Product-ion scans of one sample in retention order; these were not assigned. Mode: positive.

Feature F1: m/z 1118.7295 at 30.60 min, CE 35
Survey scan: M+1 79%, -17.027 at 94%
STRONG (over 10%): 794.463 956.383 636.927 768.857 1032.392 703.571 1090.594 657.307 1073.979. WEAK (up to 10%): 979.676 1100.328 476.905.

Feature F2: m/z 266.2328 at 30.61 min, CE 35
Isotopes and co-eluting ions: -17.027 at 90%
STRONG (over 10%): 237.999 201.993 166.063. WEAK (up to 10%): 249.070 174.031 167.085 238.861 137.989 250.917.

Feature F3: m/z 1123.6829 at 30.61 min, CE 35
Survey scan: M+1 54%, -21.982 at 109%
STRONG (over 10%): 1066.631 1106.627 1065.749. WEAK (up to 10%): 995.564 1096.556 1067.744 1038.584 1105.994.

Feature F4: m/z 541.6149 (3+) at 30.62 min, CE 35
STRONG (over 10%): 736.768 491.520. WEAK (up to 10%): 509.861 525.942 680.263 498.105 582.985.

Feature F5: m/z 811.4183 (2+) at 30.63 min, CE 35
STRONG (over 10%): 736.918 680.241 788.502 1165.471 680.987 722.785. WEAK (up to 10%): 666.293 1164.461 793.654 1066.485 727.893 1222.655 737.959 1221.873.

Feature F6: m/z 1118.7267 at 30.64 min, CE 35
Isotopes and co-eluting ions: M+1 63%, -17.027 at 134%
STRONG (over 10%): 956.457 792.153 1061.659 663.726 817.617 1044.262 648.127 793.133 534.192 920.463 758.154 642.942. WEAK (up to 10%): 557.190 776.438.

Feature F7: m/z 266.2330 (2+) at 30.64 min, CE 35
STRONG (over 10%): 237.941 202.023 249.098 166.076 174.076. WEAK (up to 10%): 248.215 167.093 194.981 203.146 222.480 138.134.

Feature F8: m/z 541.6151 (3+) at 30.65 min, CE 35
STRONG (over 10%): 736.939 736.330 491.561 509.909. WEAK (up to 10%): 525.703 498.005 680.244.

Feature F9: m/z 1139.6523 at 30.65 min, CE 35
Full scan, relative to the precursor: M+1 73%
STRONG (over 10%): 1081.504 1121.554. WEAK (up to 10%): 1010.508 1053.554 1082.540 1111.626.

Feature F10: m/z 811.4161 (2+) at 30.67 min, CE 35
STRONG (over 10%): 736.759 680.253 737.473 1165.538 788.401 680.960 723.086 1164.661 666.492. WEAK (up to 10%): 793.643 1066.427 1222.599 1166.569 728.022.

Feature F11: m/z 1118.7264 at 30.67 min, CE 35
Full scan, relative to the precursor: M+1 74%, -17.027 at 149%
STRONG (over 10%): 956.324 794.496 955.354 641.248 1082.681. WEAK (up to 10%): 648.482 576.297 793.421 938.480 909.138 487.440 705.525 1044.791 597.445.

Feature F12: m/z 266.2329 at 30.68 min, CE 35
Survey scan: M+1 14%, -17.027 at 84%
STRONG (over 10%): 238.059 202.040 166.087. WEAK (up to 10%): 174.051 167.136 249.207 239.049 138.164 222.954 257.769 195.080.

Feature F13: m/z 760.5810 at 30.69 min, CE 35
STRONG (over 10%): 598.310 575.327 580.406 742.102 669.989 662.306 714.569. WEAK (up to 10%): 660.424 693.792 606.484 609.488 644.325 724.404 496.498.

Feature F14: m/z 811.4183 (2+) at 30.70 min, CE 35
STRONG (over 10%): 736.913 680.474 1165.527 788.447 723.001. WEAK (up to 10%): 666.228 679.770 793.604 1164.443 1222.561 738.001 1066.420 1166.540 794.452.

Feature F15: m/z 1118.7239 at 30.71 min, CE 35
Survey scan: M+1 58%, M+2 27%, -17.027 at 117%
STRONG (over 10%): 956.158 794.458 792.901 902.797 619.230 758.152 944.296 673.193 1040.408 705.559 920.289. WEAK (up to 10%): 970.968 955.282 980.444.

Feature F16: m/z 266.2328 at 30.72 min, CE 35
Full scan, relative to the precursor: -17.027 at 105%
STRONG (over 10%): 237.967 201.966 249.099. WEAK (up to 10%): 166.122 167.149 174.091 224.766 250.994 194.993.

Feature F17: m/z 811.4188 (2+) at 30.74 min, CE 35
STRONG (over 10%): 736.768 680.234 737.482 788.452 1165.550 681.034 666.242 722.832 793.600. WEAK (up to 10%): 728.060 1164.540 1066.482 1222.542 723.513.

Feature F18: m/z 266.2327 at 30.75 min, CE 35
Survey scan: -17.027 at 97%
STRONG (over 10%): 237.992 202.076 166.097 167.017. WEAK (up to 10%): 174.116 223.044 137.967 221.072 195.142 153.972 248.127 239.128 167.821 250.989.

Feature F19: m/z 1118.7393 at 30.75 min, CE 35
STRONG (over 10%): 956.324 654.143 776.448 963.263 447.325 954.938 673.285 793.151 898.565 676.379 794.436 618.128 920.915 775.211.

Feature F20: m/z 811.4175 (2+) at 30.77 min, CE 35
STRONG (over 10%): 736.777 680.539 737.485 788.485 679.906 1165.493 722.969 666.244 793.541. WEAK (up to 10%): 1222.539 1066.513 1164.544 728.160 1065.532.

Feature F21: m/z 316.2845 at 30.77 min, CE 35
STRONG (over 10%): 298.284. WEAK (up to 10%): 280.322.

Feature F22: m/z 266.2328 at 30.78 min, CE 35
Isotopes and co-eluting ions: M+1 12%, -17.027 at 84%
STRONG (over 10%): 237.973 202.098 249.134. WEAK (up to 10%): 166.138 167.045 174.181 239.037 257.962.

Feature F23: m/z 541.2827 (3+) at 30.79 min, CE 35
STRONG (over 10%): 736.486. WEAK (up to 10%): 491.329 509.697 680.018 525.814 497.660 737.407.

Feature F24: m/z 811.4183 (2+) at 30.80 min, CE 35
STRONG (over 10%): 736.798 680.268 737.478 788.583 680.973 1165.457 722.989 666.198. WEAK (up to 10%): 1164.489 793.965 1222.492 1066.490 1166.495 728.156.

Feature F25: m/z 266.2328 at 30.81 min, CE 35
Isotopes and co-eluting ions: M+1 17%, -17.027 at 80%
STRONG (over 10%): 237.998 201.981 166.117. WEAK (up to 10%): 167.097 223.040 248.005 138.130 173.989 175.115 251.128 195.123 249.093 257.796.

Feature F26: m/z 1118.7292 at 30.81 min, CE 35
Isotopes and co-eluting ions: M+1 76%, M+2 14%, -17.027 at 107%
STRONG (over 10%): 956.400 794.282 938.731 519.383 701.689. WEAK (up to 10%): 961.550 1070.261 731.980 1099.836 878.294 404.361 929.700 783.457.

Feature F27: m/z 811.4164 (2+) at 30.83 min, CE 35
STRONG (over 10%): 736.973 680.499 788.535 1165.503 723.006 793.638 666.181. WEAK (up to 10%): 679.823 1164.505 1222.600 1066.479 1166.568 666.933 1065.535.

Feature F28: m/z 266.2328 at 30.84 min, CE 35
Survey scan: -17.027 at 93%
STRONG (over 10%): 237.955 249.064 202.066 166.156. WEAK (up to 10%): 174.063 167.087 195.115 222.936 119.063 225.172 238.994 168.119 221.951.

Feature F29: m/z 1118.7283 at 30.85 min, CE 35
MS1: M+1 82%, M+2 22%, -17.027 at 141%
STRONG (over 10%): 794.432 938.160 868.802 1100.463 776.514 450.991 910.461 557.448 1086.391 872.320 1076.004 856.124 1046.106 835.542.

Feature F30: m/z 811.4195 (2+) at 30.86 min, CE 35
STRONG (over 10%): 736.769 680.266 737.457 1165.514 788.342 680.975 723.018 666.225. WEAK (up to 10%): 793.522 728.142 789.005 1222.443 1164.437 1166.485.

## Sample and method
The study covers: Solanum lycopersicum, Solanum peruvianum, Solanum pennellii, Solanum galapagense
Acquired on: LTQ-FT (Thermo Fisher Scientific)
Sample: cultivar: Micro-Tom; organism: Solanum lycopersicum; tissue: fruit
Study: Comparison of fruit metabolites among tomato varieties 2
